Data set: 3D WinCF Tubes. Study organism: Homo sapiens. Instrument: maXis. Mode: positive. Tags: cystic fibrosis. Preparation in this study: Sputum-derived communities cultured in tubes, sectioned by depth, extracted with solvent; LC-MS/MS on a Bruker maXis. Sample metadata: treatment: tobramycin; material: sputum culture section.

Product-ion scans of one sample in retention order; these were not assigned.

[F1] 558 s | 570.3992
69.9106 8; 116.0316 8; 121.0703 10; 154.0811 9; 177.1176 8; 178.0950 9; 187.0890 9; 205.0846 46; 206.0882 15; 223.0995 9; 228.7849 9; 233.0824 8; 247.1565 8; 251.0903 100; 252.0959 10; 254.8789 8; 269.1024 42; 281.1869 8; 292.1656 9; 332.1452 8; 391.2668 8; 458.2529 9; 460.2728 15; 461.3134 8; 505.2563 8; 513.3538 8; 514.3451 8; 531.3386 9

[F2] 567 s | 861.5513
184.0727 43; 184.1048 12; 197.1036 10; 292.3020 10; 415.1747 91; 415.2562 12; 416.1745 38; 471.2400 86; 471.3002 19; 472.2414 36; 473.2434 14; 527.3022 100; 528.3011 25; 563.2262 22; 564.2335 10; 565.2162 11; 581.2414 21; 604.5443 17; 619.2869 28; 623.5041 11; 637.3052 20; 638.2905 10; 675.3543 13; 675.6276 15; 675.7675 10; 676.3582 11; 676.6271 25; 731.4110 15

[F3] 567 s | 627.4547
110.0633 12; 144.0657 17; 150.0926 12; 161.1350 12; 209.0815 23; 216.1330 17; 217.1415 17; 234.1499 20; 244.1334 12; 251.0901 22; 262.1444 48; 263.1266 23; 266.1412 100; 267.1284 16; 269.1076 14; 288.1227 15; 289.1178 12; 290.1418 31; 291.1379 15; 306.1374 17; 308.1483 93; 309.1510 18; 362.1960 15; 364.2130 20; 425.3015 14; 517.2732 14; 570.3666 17; 572.3909 13

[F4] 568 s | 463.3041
109.0582 5; 123.1132 6; 137.0578 4; 147.1191 5; 151.1074 6; 181.0507 5; 182.0552 4; 183.0634 6; 184.0679 5; 196.1029 4; 215.7844 4; 239.0526 5; 244.1408 5; 257.0099 4; 259.0888 4; 263.1749 4; 267.2669 4; 351.1779 29; 352.1783 6; 353.1986 5; 380.9941 4; 403.2882 4; 405.3267 5; 407.2410 7; 443.4219 5; 445.3663 4; 461.3438 4; 463.3038 100

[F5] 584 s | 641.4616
101.0688 23; 171.0622 12; 205.0838 12; 205.1657 16; 216.1364 28; 217.1154 12; 223.0989 13; 234.1481 35; 244.1296 19; 260.1306 13; 262.1443 33; 278.1385 24; 280.1544 76; 296.1519 12; 298.1663 63; 299.1750 16; 317.1870 37; 318.1923 12; 320.1495 18; 322.1591 16; 335.1972 22; 363.2572 16; 365.1904 13; 388.2487 12; 477.3198 100; 478.3263 29; 510.1897 14; 622.3012 14

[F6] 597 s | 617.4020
125.0909 8; 133.0831 8; 137.1291 8; 145.0505 8; 154.0905 8; 178.0886 9; 206.0900 9; 219.1439 7; 249.1359 9; 255.1523 7; 279.0846 9; 280.9707 7; 341.2941 9; 391.3893 10; 393.1539 14; 394.1802 9; 443.4430 7; 490.3066 8; 505.2796 20; 505.3266 9; 506.2847 16; 507.2946 7; 558.3719 8; 561.3220 7; 561.3681 9; 615.4918 24; 615.5887 15; 617.4036 100

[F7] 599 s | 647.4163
119.0753 14; 165.1047 13; 179.1090 14; 184.0674 14; 193.1884 12; 235.1317 31; 251.0928 23; 251.1705 13; 263.1286 34; 264.1330 23; 264.2658 17; 269.1296 13; 281.1354 28; 282.1514 13; 283.1430 15; 284.1422 12; 299.1420 13; 334.2000 13; 391.2562 12; 476.2840 12; 477.2780 16; 489.3658 12; 536.2808 12; 538.3265 12; 587.3907 24; 588.3835 13; 645.4824 14; 647.4133 100

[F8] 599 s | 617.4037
133.0834 12; 144.0707 10; 194.1152 10; 207.1247 10; 207.9953 11; 219.2061 11; 248.0894 11; 253.1783 10; 263.0819 11; 275.1999 11; 281.0911 21; 304.1212 11; 304.1940 10; 305.1759 13; 319.0792 12; 335.2147 10; 393.1522 22; 449.2226 11; 505.2761 32; 506.2703 16; 509.5700 10; 515.5827 12; 554.5667 10; 615.4625 19; 615.4766 17; 615.4900 14; 615.5760 28; 617.4028 100

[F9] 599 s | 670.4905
178.0942 26; 182.0816 28; 207.0991 41; 219.0642 32; 228.0826 29; 233.0831 36; 235.0941 29; 237.0759 26; 261.0782 21; 279.0878 58; 280.0887 41; 284.1500 57; 289.1395 35; 290.1415 24; 297.0981 100; 308.1523 21; 317.1327 25; 335.1501 34; 340.2104 28; 344.1762 20; 353.1617 36; 386.2240 20; 409.2239 20; 456.2893 27; 498.3394 33; 512.3587 20; 610.4688 71; 611.4689 21

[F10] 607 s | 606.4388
147.1139 5; 189.1260 4; 192.0630 7; 216.0655 5; 235.1323 8; 258.1456 5; 263.1257 5; 276.1613 24; 277.1648 9; 280.1536 5; 304.1531 23; 305.1576 6; 322.1661 100; 323.1710 25; 324.1671 5; 388.2879 8; 416.2842 9; 434.2937 27; 435.2926 10; 436.2917 6; 546.4158 9; 547.4214 7; 606.4387 13

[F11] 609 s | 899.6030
100.9641 15; 132.0967 15; 166.0967 13; 199.1071 16; 219.1724 49; 231.1216 13; 244.1597 15; 261.1891 18; 285.0005 19; 306.9807 17; 333.2410 15; 340.1421 15; 368.1540 16; 378.3373 14; 413.1729 19; 448.1988 16; 519.9064 17; 535.3580 15; 563.2398 16; 632.3867 14; 635.5370 13; 675.3405 14; 678.4281 17; 780.5546 14; 812.7588 17; 897.5044 14; 897.7087 14; 899.6049 100

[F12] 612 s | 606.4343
95.0797 35; 160.0730 43; 161.0580 42; 164.1556 36; 179.1061 34; 181.1231 32; 220.1280 40; 225.0691 40; 269.0985 46; 276.1599 100; 287.1455 32; 290.1411 39; 296.2544 33; 304.1544 95; 313.2783 37; 315.2941 34; 322.1670 93; 323.1696 37; 363.2675 38; 382.1631 36; 395.0237 39; 434.2885 86; 438.3966 32; 505.3716 34; 603.4070 33; 603.4875 40; 603.5803 40; 604.5822 37

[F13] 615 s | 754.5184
184.0717 100; 200.1206 8; 203.1278 8; 203.1778 4; 229.1459 5; 253.0713 6; 261.1689 6; 279.2801 4; 331.2324 8; 334.1631 6; 335.1614 4; 339.3060 4; 615.4918 9; 631.4130 6; 666.4799 4; 725.5607 7

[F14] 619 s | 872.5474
164.0052 6; 184.0706 19; 200.1179 6; 203.1070 5; 257.1628 5; 268.0017 5; 373.1796 8; 390.1918 11; 391.1929 11; 434.2396 5; 446.2433 7; 447.2538 5; 507.2709 11; 512.2827 5; 581.2898 5; 619.4325 8; 689.6387 6; 704.5942 7; 725.5554 6; 791.5889 12; 792.5856 9; 810.4865 6; 811.6080 6; 812.5261 8; 813.5516 14; 869.5410 6; 869.5889 9; 872.5483 100

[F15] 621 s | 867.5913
101.0677 32; 102.0713 15; 121.1054 15; 203.1440 15; 248.0920 14; 259.1080 15; 372.1803 32; 390.1916 100; 391.1932 23; 392.1926 24; 408.1989 16; 432.2011 29; 446.2595 37; 447.2385 15; 447.2661 15; 464.2665 25; 506.2703 26; 520.3648 17; 622.4891 15; 646.4878 14; 745.4847 20; 791.5861 31; 792.5839 22; 793.6008 16; 808.5618 15; 810.5830 17; 812.5331 16; 863.5577 15

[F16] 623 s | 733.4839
104.9024 7; 135.1130 9; 141.0507 8; 169.0892 7; 171.0985 7; 184.0718 43; 184.1067 8; 185.0780 10; 233.0829 7; 257.2511 8; 279.0788 12; 297.0925 9; 298.1140 6; 299.1100 7; 323.3311 7; 543.3557 7; 561.3412 30; 575.5016 6; 591.5751 6; 606.4084 8; 615.4490 6; 618.4030 6; 621.3655 8; 649.1060 6; 673.4627 17; 730.5157 6; 731.5224 24; 733.4828 100

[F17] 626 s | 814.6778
141.0986 10; 146.9833 9; 184.0724 100; 185.0738 11; 207.9952 15; 264.2696 32; 265.2706 16; 266.2734 10; 282.2765 15; 318.9615 9; 320.1448 9; 321.1535 8; 323.1098 24; 347.0804 7; 370.3698 11; 380.1729 9; 388.2376 7; 435.2360 7; 453.2527 8; 604.6076 9; 616.6027 31; 618.6058 10; 620.6358 9; 634.6119 11; 635.6201 8; 811.6005 9; 812.5268 8; 812.6079 12

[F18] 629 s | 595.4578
101.0686 24; 102.0737 16; 135.1020 14; 147.1216 20; 164.1454 15; 168.0395 14; 190.1206 17; 192.1065 17; 192.1391 23; 197.0785 16; 216.1233 16; 240.1751 14; 248.1265 14; 262.1081 31; 264.1208 32; 265.1311 17; 266.1387 16; 276.1367 15; 277.1220 15; 282.1376 14; 283.1307 14; 308.7732 17; 310.3098 46; 370.3066 16; 519.3078 16; 520.3638 15; 592.5368 16; 595.4536 100

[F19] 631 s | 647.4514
99.0754 2; 103.1269 2; 150.1040 2; 177.1297 2; 181.0501 2; 243.1699 2; 253.0695 4; 255.0824 2; 333.2048 2; 335.2231 2; 336.2379 2; 346.2819 2; 383.3846 2; 405.1853 3; 423.1969 4; 487.3228 2; 517.3215 3; 532.7350 2; 535.3253 20; 535.4293 2; 536.3303 6; 537.3984 2; 560.7235 2; 581.5306 2; 632.5439 2; 644.4459 2; 645.6195 2; 647.4514 100

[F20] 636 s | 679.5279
123.0802 13; 129.0483 14; 189.1616 14; 245.1982 15; 261.2566 14; 278.1656 13; 292.7475 15; 300.1024 13; 336.2033 14; 391.2571 34; 392.2595 17; 396.1981 15; 409.2667 31; 409.3310 17; 437.3401 15; 476.8736 13; 483.2981 15; 483.3312 13; 519.3549 15; 521.3910 38; 543.3353 14; 567.4132 21; 595.4648 28; 615.4898 13; 617.4955 13; 626.2051 13; 676.4249 100; 677.4344 36

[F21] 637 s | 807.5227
110.0696 16; 146.9802 66; 184.0717 92; 184.1032 16; 207.9906 16; 268.1128 17; 281.1095 17; 291.2360 18; 293.1490 19; 360.1712 16; 367.1740 22; 373.1239 18; 493.4194 16; 605.5581 30; 619.5422 18; 625.5091 23; 626.5858 16; 638.5272 16; 689.6445 21; 738.5415 18; 739.5530 16; 745.4703 24; 747.4855 20; 747.5225 18; 748.5109 18; 751.5298 28; 805.5098 33; 807.5202 100

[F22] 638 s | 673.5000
87.0419 15; 99.0753 13; 107.0846 12; 119.0821 16; 135.0789 14; 177.1093 20; 200.1996 16; 206.1243 15; 209.1146 13; 231.9866 16; 261.1697 17; 281.0440 15; 281.0840 13; 283.2545 12; 327.1937 15; 339.2918 17; 348.3259 17; 390.2614 12; 415.3129 13; 552.3615 16; 572.4766 14; 589.4279 16; 601.8233 14; 615.4321 14; 653.4362 14; 671.4872 32; 671.6171 14; 673.5056 100

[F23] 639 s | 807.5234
124.0835 24; 146.9798 49; 175.1315 24; 184.0716 100; 189.1369 16; 208.0007 14; 261.1672 19; 305.1233 23; 311.1113 24; 356.1606 15; 367.1689 14; 375.1616 14; 392.1723 30; 443.2504 14; 528.3422 15; 625.5146 17; 738.5535 46; 739.5516 25; 740.5505 15; 741.5660 14; 745.4767 14; 746.4755 18; 748.5012 16; 749.5191 18; 751.5271 16; 804.5402 17; 805.5050 56; 807.5192 59

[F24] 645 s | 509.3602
111.0750 13; 144.0825 9; 163.1485 11; 179.0715 11; 184.8852 11; 245.8647 10; 281.2974 10; 286.1180 11; 301.0018 11; 318.7805 10; 322.3467 13; 323.1967 10; 324.2072 12; 329.1744 14; 350.3844 12; 363.7905 9; 381.3336 14; 397.2350 24; 398.2382 22; 402.3746 9; 403.4081 10; 408.2537 13; 412.4012 9; 419.2885 13; 431.3204 13; 432.9982 11; 469.3172 17; 509.3607 100

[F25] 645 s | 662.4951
99.0773 11; 101.0699 12; 112.9940 12; 232.0714 13; 232.1350 10; 233.1751 10; 252.2677 11; 264.2661 9; 269.2401 9; 278.1422 8; 282.2150 10; 301.1156 10; 309.3639 9; 316.2584 8; 413.1161 8; 420.3230 9; 439.2460 10; 440.2214 12; 506.3454 12; 508.3539 9; 550.3762 22; 551.3718 14; 552.3375 13; 552.3787 14; 631.4825 10; 647.5638 8; 660.6453 14; 662.4963 100

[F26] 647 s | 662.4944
101.0681 33; 135.1161 14; 179.0952 16; 200.0312 16; 252.2785 17; 260.1280 13; 326.1271 15; 330.2361 14; 334.1986 15; 338.3519 19; 352.0165 15; 406.3486 13; 420.2379 16; 439.2007 14; 441.2361 13; 502.4867 13; 532.3729 14; 550.3716 18; 551.3687 20; 592.4780 16; 601.4633 13; 605.4627 16; 609.5784 13; 630.6276 14; 648.4971 16; 659.4804 16; 660.4761 58; 662.4985 100

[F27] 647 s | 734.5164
74.0906 19; 101.0481 24; 124.0859 19; 132.1037 20; 156.0842 18; 157.1216 20; 161.0581 17; 161.1919 16; 184.0719 100; 253.0729 32; 295.1881 16; 302.1310 17; 317.1432 17; 366.1455 19; 377.1824 18; 447.2779 21; 451.2681 18; 527.0109 17; 545.3858 18; 548.4028 20; 591.5010 24; 617.5948 19; 619.4339 19; 685.4417 16; 709.5011 19; 731.4974 20; 731.5572 18; 734.5232 65

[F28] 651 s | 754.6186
86.0931 5; 124.9941 4; 133.0833 5; 133.1016 4; 151.1467 5; 164.0080 6; 166.0535 4; 169.1598 5; 181.0526 12; 184.0724 100; 192.0722 5; 207.0630 8; 214.1116 5; 219.1322 5; 221.0876 5; 235.0584 15; 243.1109 5; 253.0701 32; 271.0819 11; 272.0796 5; 322.1149 5; 323.1149 17; 324.1147 6; 383.2075 6; 391.2610 5; 607.1998 5; 641.5239 5; 649.3068 4

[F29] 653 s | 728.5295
146.9784 7; 184.0700 8; 205.0833 9; 207.1005 20; 217.0845 9; 233.0745 8; 235.0962 28; 236.1004 10; 244.1381 8; 251.0932 18; 279.0875 100; 280.0891 22; 297.0971 50; 298.1006 17; 317.1361 8; 325.1648 7; 336.1469 7; 353.1599 63; 354.1648 28; 355.1713 7; 409.2206 22; 410.2330 8; 465.2918 7; 542.4932 13; 543.4952 9; 666.4812 19; 667.4941 9; 725.5637 21

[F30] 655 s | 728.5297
189.0890 6; 207.1007 13; 217.0863 8; 233.0810 12; 234.0837 6; 235.0959 20; 243.0684 6; 251.0898 10; 261.0757 21; 279.0857 100; 280.0874 26; 281.0999 7; 290.1363 7; 297.0973 74; 297.1434 6; 298.1004 13; 299.1057 6; 317.1313 6; 318.1357 8; 353.1608 76; 354.1623 13; 409.2246 13; 542.4928 11; 543.4971 6; 666.4797 17; 667.4852 6; 673.4659 9; 726.5587 14

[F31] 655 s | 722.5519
120.9633 10; 168.8909 11; 175.1376 11; 184.0716 31; 247.1630 10; 265.2520 11; 266.2799 13; 274.2636 13; 279.1044 11; 290.1377 20; 292.1544 19; 309.1401 12; 316.1144 33; 318.1560 13; 334.1266 11; 336.1424 31; 340.2151 11; 392.2076 11; 437.3148 11; 442.1712 11; 542.4922 26; 578.5154 13; 601.4964 10; 605.5527 27; 606.5496 19; 666.4830 60; 667.4810 26; 722.5572 100

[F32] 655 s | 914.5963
86.0986 16; 126.1090 19; 174.1026 19; 201.1119 19; 230.1041 24; 297.2165 16; 311.1089 18; 311.1530 16; 333.1028 15; 345.1313 22; 351.1055 27; 360.1798 28; 363.1499 21; 378.1884 31; 416.2410 16; 418.1956 15; 419.1949 24; 425.1772 28; 463.2263 16; 502.2764 16; 539.3342 18; 550.3418 16; 855.5890 18; 909.9094 17; 911.7151 21; 912.6534 27; 912.7310 29; 914.5992 100

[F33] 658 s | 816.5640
101.0697 19; 184.0713 53; 207.9942 19; 229.1715 17; 259.0979 23; 264.2688 61; 265.2695 21; 279.1159 16; 283.1172 29; 287.0880 33; 293.1693 20; 305.1033 27; 323.1134 47; 324.1178 20; 338.1604 22; 363.1746 24; 369.1517 16; 379.1773 20; 455.2480 16; 513.2715 20; 616.6064 19; 634.6083 22; 635.6329 18; 759.5022 25; 769.4707 17; 813.5848 15; 814.5496 42; 816.5613 100

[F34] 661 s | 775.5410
89.0567 21; 104.1024 13; 124.0837 17; 132.0329 16; 161.1163 19; 176.0626 13; 184.0725 100; 189.1208 13; 234.0871 13; 241.1439 12; 261.2313 15; 284.1591 14; 319.2569 16; 329.1498 16; 386.3333 13; 506.2952 12; 522.4076 12; 559.4224 13; 595.4523 14; 619.3601 15; 641.5093 25; 642.5026 19; 667.5594 14; 712.0082 13; 725.7485 13; 773.5388 22; 773.5787 20; 775.5319 66

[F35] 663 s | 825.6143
184.0714 13; 277.1095 15; 283.1209 21; 295.1183 39; 296.1232 16; 302.1756 15; 305.9894 19; 334.1655 72; 335.1682 30; 337.1253 14; 350.1602 23; 352.1734 42; 356.1561 13; 374.1587 100; 392.1727 25; 393.1820 21; 412.2035 16; 448.2357 30; 449.2344 36; 462.2819 16; 464.2998 30; 477.3178 16; 478.3214 15; 504.3023 13; 759.5736 17; 768.5312 14; 821.5593 17; 823.5850 16

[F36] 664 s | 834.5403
86.1060 9; 120.0838 10; 123.0868 8; 124.0873 19; 184.0768 8; 249.1182 12; 277.1053 16; 283.0405 8; 291.1191 9; 295.1149 26; 298.1392 9; 299.1767 9; 301.0949 8; 306.1671 12; 335.1716 12; 337.1350 8; 355.1372 10; 356.0782 11; 573.3617 8; 600.4636 8; 621.4187 8; 770.5501 18; 773.5134 12; 774.5389 12; 830.5724 54; 831.5796 100; 832.5795 35; 834.5392 45

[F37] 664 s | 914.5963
124.0857 18; 173.1482 17; 261.1119 18; 312.1112 23; 321.1273 19; 378.1890 52; 379.2024 16; 382.1683 20; 396.2045 31; 407.1727 24; 409.1419 16; 419.1908 18; 427.4114 16; 438.2384 20; 463.2075 19; 463.2802 16; 481.2453 23; 532.3264 19; 597.4744 16; 748.5168 21; 780.5401 20; 846.5676 19; 856.6789 16; 859.5964 18; 911.7272 21; 912.6418 30; 912.7314 44; 914.5951 100

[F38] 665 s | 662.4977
121.0640 10; 161.0606 11; 227.1228 9; 279.6896 9; 286.2739 8; 295.1983 10; 296.1691 11; 308.1417 9; 309.1929 11; 326.1151 9; 336.1784 12; 338.2714 8; 405.2726 10; 413.2781 11; 420.3071 29; 430.9246 8; 438.2528 18; 440.2469 8; 448.2943 11; 448.3185 12; 475.4814 11; 550.3710 33; 551.3207 9; 551.3702 12; 658.2477 9; 660.4719 10; 660.6512 17; 662.4988 100

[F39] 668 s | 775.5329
101.0719 11; 133.0837 8; 146.9817 9; 166.0892 10; 167.0770 9; 184.0727 34; 185.0986 9; 186.9858 9; 195.0001 10; 227.9649 9; 307.0791 14; 309.1678 9; 482.3801 9; 484.3687 8; 506.2669 8; 515.3377 8; 540.2899 10; 543.3160 12; 550.5217 8; 573.5801 8; 597.4884 11; 647.4359 10; 649.4662 16; 651.4706 8; 663.4037 14; 721.4890 12; 756.5485 10; 775.5327 100

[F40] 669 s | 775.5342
121.0968 12; 146.9771 11; 146.9964 11; 148.0878 11; 151.0734 11; 151.1003 13; 162.0460 11; 176.0677 12; 183.0976 11; 184.0724 69; 185.0736 23; 195.0033 16; 247.1227 12; 269.1033 13; 280.0886 11; 301.0848 12; 308.0913 12; 382.1604 22; 389.2491 11; 406.2361 12; 571.0938 14; 588.4539 11; 609.0383 11; 663.4141 11; 713.5359 12; 716.5073 11; 732.2957 12; 775.5311 100

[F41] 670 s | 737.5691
153.0528 16; 164.0106 20; 181.0511 34; 184.0735 17; 205.0830 27; 239.0964 13; 251.0896 80; 258.1461 24; 269.1022 28; 288.1212 17; 290.1361 15; 302.1393 25; 306.1370 20; 307.1396 17; 308.1485 100; 308.1982 25; 309.1547 24; 320.1508 15; 330.1354 13; 348.1454 40; 349.1370 16; 404.2056 15; 436.2820 14; 597.4913 12; 599.4941 21; 733.4887 13; 734.4916 27; 735.4877 31

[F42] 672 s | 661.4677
87.9775 18; 105.0008 11; 148.8680 12; 150.0734 14; 157.0445 15; 176.0705 12; 205.0829 13; 220.9579 12; 249.1427 14; 277.1855 11; 319.2675 14; 334.2328 11; 337.2414 14; 359.9831 11; 395.2259 14; 411.0870 11; 437.8813 11; 438.2234 11; 477.3255 16; 478.3193 14; 489.0186 12; 549.3504 17; 550.3414 20; 550.3744 12; 550.4440 12; 604.4754 12; 659.4987 11; 661.4666 100

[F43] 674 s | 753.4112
164.0032 5; 184.0753 7; 209.0786 4; 253.0703 15; 270.1048 7; 271.0853 6; 689.4800 7; 709.3832 98; 709.4974 5; 710.3862 85; 711.3828 100; 712.3841 40; 713.3929 6; 749.5148 28; 750.5146 15

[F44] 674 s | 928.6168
107.0478 19; 124.0838 20; 181.9001 11; 200.1158 18; 295.0280 13; 349.1657 13; 374.2082 13; 377.1519 14; 390.1909 15; 391.1906 23; 415.2166 10; 451.2305 10; 478.3038 13; 562.3373 16; 564.3500 11; 626.3854 13; 626.4252 12; 629.3790 10; 669.9643 13; 680.0560 10; 781.6059 10; 782.5732 10; 791.5967 14; 862.4856 13; 901.7222 10; 924.4808 10; 925.6291 12; 928.6144 100

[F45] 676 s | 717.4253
107.0825 14; 120.9611 17; 137.0523 13; 165.0942 13; 184.0722 13; 195.1715 15; 211.0537 14; 229.1492 13; 253.0671 13; 283.2846 13; 288.1568 16; 307.2870 13; 317.2100 12; 326.1625 13; 345.1868 13; 363.1537 12; 376.3599 15; 419.2330 13; 497.2805 100; 498.2834 17; 562.3103 13; 575.4967 26; 588.5235 21; 605.5427 13; 647.4734 24; 648.4617 28; 650.4846 14; 717.4205 20

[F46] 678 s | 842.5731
115.0675 5; 124.0865 9; 161.1380 6; 165.1163 5; 180.1097 5; 202.0990 5; 203.1248 7; 229.1392 5; 233.1740 8; 283.2633 4; 308.1504 6; 309.1348 6; 311.9764 5; 346.1684 11; 347.1697 4; 364.1745 16; 365.1780 7; 365.2577 4; 367.1674 5; 598.5140 5; 670.4333 5; 719.4492 5; 781.5608 5; 782.5591 6; 783.5652 11; 784.5799 5; 840.6223 6; 842.5728 100

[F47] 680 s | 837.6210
112.0832 6; 115.0811 7; 118.0783 6; 216.9283 8; 228.1068 6; 277.1823 6; 295.1210 10; 308.1539 7; 309.1059 6; 318.1696 17; 328.1521 10; 346.1674 100; 347.1713 40; 355.1455 6; 364.1775 68; 365.1788 7; 366.1810 7; 424.1996 7; 476.3064 22; 647.0103 6; 721.4580 6; 780.5472 9; 782.5529 9; 833.5504 16; 834.5413 29; 835.5281 8; 835.5654 20; 835.6891 6

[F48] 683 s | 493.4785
147.0454 9; 163.0265 8; 176.0950 21; 221.1552 12; 223.1713 11; 231.0466 10; 239.1425 8; 241.2593 10; 251.0877 10; 255.1648 8; 264.3190 11; 269.1830 36; 270.1885 8; 294.3620 7; 317.8536 10; 318.8504 8; 326.8339 12; 331.2480 8; 335.0362 8; 336.8655 8; 381.3331 65; 381.3955 13; 381.9543 10; 382.3324 8; 403.4871 10; 452.3868 12; 491.4637 8; 493.4786 100

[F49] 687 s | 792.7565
120.9880 19; 125.0230 19; 151.1136 16; 153.1268 16; 176.0966 20; 184.1058 100; 206.0912 18; 230.9952 17; 243.1343 20; 244.2547 20; 262.1895 21; 294.2324 16; 295.1982 19; 543.6065 16; 605.6727 26; 613.5998 17; 649.6697 24; 650.6496 21; 655.6942 18; 657.6111 17; 666.6006 38; 697.7347 34; 708.8749 18; 709.5164 19; 725.6926 46; 734.5958 20; 789.6669 18; 790.6682 32

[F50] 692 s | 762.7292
99.1032 7; 125.0218 7; 125.1099 6; 168.0109 7; 174.1763 6; 184.1061 100; 203.1385 6; 225.1129 7; 230.1852 6; 265.1540 11; 282.1861 7; 284.1752 7; 320.1994 6; 322.2178 9; 334.2638 6; 348.3335 6; 517.5463 6; 585.4882 6; 589.4626 6; 641.6332 6; 647.7081 8; 650.5844 6; 702.6512 10; 758.6770 18; 759.7054 39; 760.6339 13; 760.7186 17; 762.7239 28

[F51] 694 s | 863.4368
51.0816 11; 105.0738 8; 111.0370 8; 119.0837 26; 120.0886 12; 130.0969 9; 133.0661 15; 135.0764 10; 146.9791 8; 147.0707 9; 229.0073 9; 296.1203 9; 299.0866 9; 406.1869 8; 408.4175 8; 413.2161 13; 427.2502 11; 428.2531 23; 429.2508 34; 431.2639 9; 566.9620 9; 574.3062 8; 575.3110 10; 666.5016 11; 743.7856 8; 853.5728 9; 861.5605 22; 863.4388 100
